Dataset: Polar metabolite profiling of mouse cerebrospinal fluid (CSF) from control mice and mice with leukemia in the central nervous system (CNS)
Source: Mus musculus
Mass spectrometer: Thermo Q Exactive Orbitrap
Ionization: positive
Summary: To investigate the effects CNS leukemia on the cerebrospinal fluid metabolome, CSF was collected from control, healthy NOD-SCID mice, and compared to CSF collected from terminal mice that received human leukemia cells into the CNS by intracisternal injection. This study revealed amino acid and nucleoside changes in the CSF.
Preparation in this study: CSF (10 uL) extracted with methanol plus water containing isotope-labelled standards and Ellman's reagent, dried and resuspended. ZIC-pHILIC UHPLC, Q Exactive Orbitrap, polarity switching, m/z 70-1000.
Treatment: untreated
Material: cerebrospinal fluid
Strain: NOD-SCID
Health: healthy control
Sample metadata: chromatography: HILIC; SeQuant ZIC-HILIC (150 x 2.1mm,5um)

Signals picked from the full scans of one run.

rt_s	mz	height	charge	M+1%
1041	801.813	8.9e5	-	-
1041	862.809	8.8e5	-	-
1041	926.783	8.2e5	-	-
1041	907.275	7.7e5	-	-
1041	340.860	7.1e5	-	-
1041	908.743	7.1e5	-	-
1041	708.310	6.7e5	-	-
1041	728.320	6.0e5	-	-
1041	342.896	5.4e5	-	-
1041	380.848	5.3e5	-	-
1041	213.146	4.8e5	-	-
1041	423.879	4.5e5	-	-
1041	857.736	4.2e5	-	-
1041	867.257	3.9e5	-	-
1041	75.200	3.5e5	-	-
1041	79.647	3.2e5	-	-
1041	91.421	3.2e5	-	-
1041	274.788	3.1e5	-	-
1041	635.320	2.9e5	-	-
1041	79.646	2.9e5	-	-
1041	82.089	2.9e5	-	-
1041	77.642	2.8e5	-	-
1041	72.757	2.7e5	-	-
1041	77.642	2.7e5	-	-
1041	80.085	2.6e5	-	-
1041	80.084	2.5e5	-	-
1041	91.697	2.3e5	-	-
1041	400.836	2.1e5	-	-
1043	778.827	2.5e6	1	9
1043	791.791	2.4e6	-	-
1043	802.782	2.1e6	1	15
1043	128.960	1.7e6	-	-
1043	358.917	1.5e6	-	-
1043	711.753	8.4e5	-	-
1043	834.284	8.0e5	-	-
1043	795.736	6.5e5	-	-
1043	919.737	6.2e5	-	-
1043	739.310	6.1e5	-	-
1043	731.760	5.2e5	-	-
1043	843.302	4.3e5	-	-
1043	234.821	3.9e5	-	-
1043	844.724	3.3e5	-	-
1043	938.777	3.1e5	-	-
1043	86.973	2.1e5	-	-
1043	88.978	2.1e5	-	-
1043	88.977	1.9e5	-	-
1045	685.827	1.9e6	-	-
1045	848.718	1.6e6	-	-
1045	106.971	1.6e6	-	-
1045	950.737	1.4e6	-	-
1045	729.791	1.3e6	-	-
1045	234.929	1.3e6	-	-
1045	169.980	1.2e6	-	-
1045	888.739	1.1e6	-	-
1045	234.927	1.0e6	-	-
1045	674.836	9.6e5	-	-
1045	519.837	9.1e5	-	-
1045	170.950	8.1e5	-	-
1045	128.964	6.2e5	-	-
1045	801.311	5.1e5	-	-
1045	845.776	4.6e5	-	-
1045	647.782	3.9e5	-	-
1045	644.839	3.7e5	-	-
1045	896.784	3.6e5	-	-
1045	929.257	3.6e5	-	-
1045	859.708	3.3e5	-	-
1045	73.196	3.0e5	-	-
1045	590.854	2.5e5	-	-
1045	657.301	2.1e5	-	-
1046	319.902	1.6e6	-	-
1046	128.992	1.5e6	-	-
1046	274.935	1.5e6	-	-
1046	102.974	1.1e6	-	-
1046	946.791	7.8e5	-	-
1046	814.274	5.4e5	-	-
1046	168.938	4.7e5	-	-
1046	221.110	4.1e5	-	-
1046	194.115	3.4e5	-	-
1046	235.013	3.4e5	-	-
1046	888.705	3.0e5	-	-
1046	234.936	2.8e5	-	-
1048	144.063	7.9e5	-	-
1048	572.818	4.9e5	-	-
1048	357.908	3.8e5	-	-
1048	275.031	2.6e5	-	-
1049	128.915	1.1e6	-	-
1049	408.868	6.7e5	-	-
1049	248.930	4.9e5	-	-
1049	298.921	4.2e5	-	-
1049	802.815	3.2e5	-	-
1051	865.284	6.7e5	-	-
1051	819.787	6.2e5	-	-
1051	872.769	5.4e5	-	-
1051	381.903	4.8e5	-	-
1051	883.760	4.1e5	-	-
1051	675.777	2.6e5	-	-
1053	104.008	7.1e5	-	-
1053	777.797	6.6e5	-	-
1053	207.074	5.1e5	-	-
1053	128.937	4.7e5	-	-
1053	128.971	4.0e5	-	-
1053	860.746	3.9e5	-	-
1053	914.760	3.5e5	-	-
1053	75.200	2.1e5	-	-
1054	546.802	1.3e6	-	-
1054	714.765	8.3e5	-	-
1054	788.787	7.8e5	-	-
1054	736.747	7.0e5	-	-
1054	799.778	6.3e5	-	-
1054	746.797	5.9e5	-	-
1054	830.779	4.9e5	-	-
1054	693.814	4.2e5	-	-
1054	724.815	3.9e5	-	-
1054	768.777	3.8e5	-	-
1054	168.938	3.7e5	-	-
1054	631.814	3.7e5	-	-
1054	706.777	3.5e5	-	-
1054	894.752	3.4e5	-	-
1054	600.815	3.2e5	-	-
1054	821.760	3.1e5	-	-
1054	737.778	2.5e5	-	-
1056	608.775	1.4e6	-	-
1056	524.819	1.3e6	-	-
1056	128.993	1.3e6	-	-
1056	674.746	1.1e6	-	-
1056	608.801	1.1e6	-	-
1056	128.961	1.1e6	-	-
1056	652.765	8.9e5	-	-
1056	754.783	8.7e5	-	-
1056	436.840	8.2e5	-	-
1056	841.768	7.2e5	-	-
1056	838.766	6.1e5	-	-
1056	798.747	5.7e5	-	-
1056	726.788	5.3e5	-	-
1056	664.790	5.2e5	-	-
1056	776.765	5.1e5	-	-
1056	861.778	4.9e5	-	-
1056	922.747	4.8e5	-	-
1056	757.786	4.5e5	-	-
1056	903.769	4.4e5	-	-
1056	662.814	4.4e5	-	-
1056	842.710	4.2e5	-	-
1056	502.917	4.1e5	-	-
1056	766.805	3.6e5	-	-
1056	570.782	3.1e5	-	-
1056	620.822	2.9e5	-	-
1056	852.759	2.8e5	-	-
1056	944.728	2.5e5	-	-
1056	948.673	2.4e5	-	-
1056	589.823	2.0e5	-	-
1057	78.956	2.6e6	-	-
1057	568.783	2.2e6	-	-
1057	440.837	2.2e6	-	-
1057	502.837	1.7e6	-	-
1057	480.856	1.6e6	-	-
1057	648.819	1.5e6	-	-
1057	586.819	1.3e6	-	-
1057	440.942	1.1e6	-	-
1057	732.801	1.0e6	-	-
1057	816.783	7.2e5	-	-
1057	626.837	4.6e5	-	-
1057	715.796	4.2e5	-	-
1057	735.806	3.7e5	-	-
1057	673.805	3.4e5	-	-
1057	748.769	3.3e5	-	-
1057	850.787	2.8e5	-	-
1057	610.772	2.6e5	-	-
1057	716.766	2.0e5	-	-
1059	502.811	2.4e6	-	-
1059	670.801	1.3e6	-	-
1059	692.783	1.2e6	-	-
1059	564.838	1.0e6	-	-
1059	651.823	2.4e5	-	-
1059	286.927	2.4e5	-	-
1059	708.755	2.2e5	-	-
1060	630.782	1.2e6	-	-
1060	330.876	1.0e6	-	-
1060	900.765	6.2e5	-	-
1060	462.924	6.0e5	-	-
1060	780.710	5.5e5	-	-
1060	820.729	4.7e5	-	-
1060	758.728	4.4e5	-	-
1060	710.819	3.8e5	-	-
1060	790.760	2.9e5	-	-
1060	827.775	1.8e5	-	-
1060	624.749	1.6e5	-	-
1060	374.891	1.4e5	-	-
1062	418.855	2.5e6	-	-
1062	186.918	5.7e5	-	-
1062	144.932	2.8e5	-	-
1062	686.773	2.7e5	-	-
1062	624.774	1.5e5	-	-
1062	442.835	1.5e5	-	-
1064	464.818	3.6e5	-	-
1064	374.865	3.3e5	-	-
1064	80.954	3.0e5	-	-
1064	292.907	2.2e5	-	-
1064	318.879	1.8e5	-	-
1064	854.734	1.6e5	-	-
1064	140.068	1.4e5	-	-
1065	268.901	1.1e6	-	-
1065	542.856	1.1e6	-	-
1065	396.873	9.3e5	-	-
1065	350.847	4.8e5	-	-
1065	180.964	3.8e5	-	-
1065	434.829	3.6e5	-	-
1065	144.921	3.5e5	-	-
1065	580.811	2.7e5	-	-
1065	226.936	2.5e5	-	-
1065	397.850	2.1e5	-	-
1065	412.847	1.9e5	-	-
1065	378.878	1.4e5	-	-
1067	306.857	1.9e6	-	-
1067	224.912	1.6e6	-	-
1067	312.891	1.2e6	-	-
1067	412.821	9.1e5	-	-
1067	478.793	6.7e5	-	-
1067	228.909	5.8e5	-	-
1067	584.757	3.6e5	-	-
1067	496.829	2.7e5	-	-
1067	228.006	2.6e5	-	-
1067	562.775	2.3e5	-	-
1067	308.855	2.3e5	-	-
1068	372.829	9.5e5	-	-
1068	134.081	9.0e5	-	-
1068	518.786	4.4e5	-	-
1068	456.811	3.0e5	-	-
1068	558.829	2.1e5	-	-
1068	518.811	1.9e5	-	-
1068	646.756	1.9e5	-	-
1068	602.793	1.8e5	-	-
1068	668.738	1.7e5	-	-
1070	266.865	1.9e6	-	-
1070	162.899	7.0e5	-	-
1070	540.793	2.0e5	-	-
1070	282.839	1.7e5	-	-
1072	140.971	3.7e5	-	-
1072	268.863	2.7e5	-	-
1072	322.831	1.6e5	-	-
1073	200.893	7.5e5	-	-
1073	176.875	1.7e5	-	-
1075	94.929	4.6e5	-	-
1075	243.980	2.6e5	-	-
1076	250.050	2.6e6	-	-
1076	165.065	1.5e5	-	-
1076	235.080	1.4e5	-	-
1078	124.087	3.6e5	-	-
1080	210.089	1.9e5	-	-
1081	252.048	2.3e5	-	-
1081	251.054	1.8e5	-	-
1081	332.161	1.6e5	-	-
1081	164.103	1.5e5	-	-
1088	141.138	1.2e6	-	-
1106	87.092	2.1e6	-	-
1111	207.073	5.7e5	-	-
1111	203.102	5.3e5	-	-
1111	132.077	4.3e5	-	-
1111	175.119	3.4e5	-	-
1111	194.102	2.4e5	-	-
1111	147.076	1.9e5	-	-
1111	231.097	1.4e5	-	-
1114	405.199	1.4e5	-	-
1116	202.068	1.9e5	-	-
1130	142.050	3.7e5	-	-
1137	143.039	8.6e5	-	-
1142	212.084	1.4e5	-	-
1168	143.039	1.0e6	-	-
1199	128.953	2.6e6	-	-
1211	128.953	2.0e6	-	-
1245	144.065	4.7e5	-	-
1247	122.077	1.4e5	-	-
1252	274.910	2.7e5	-	-
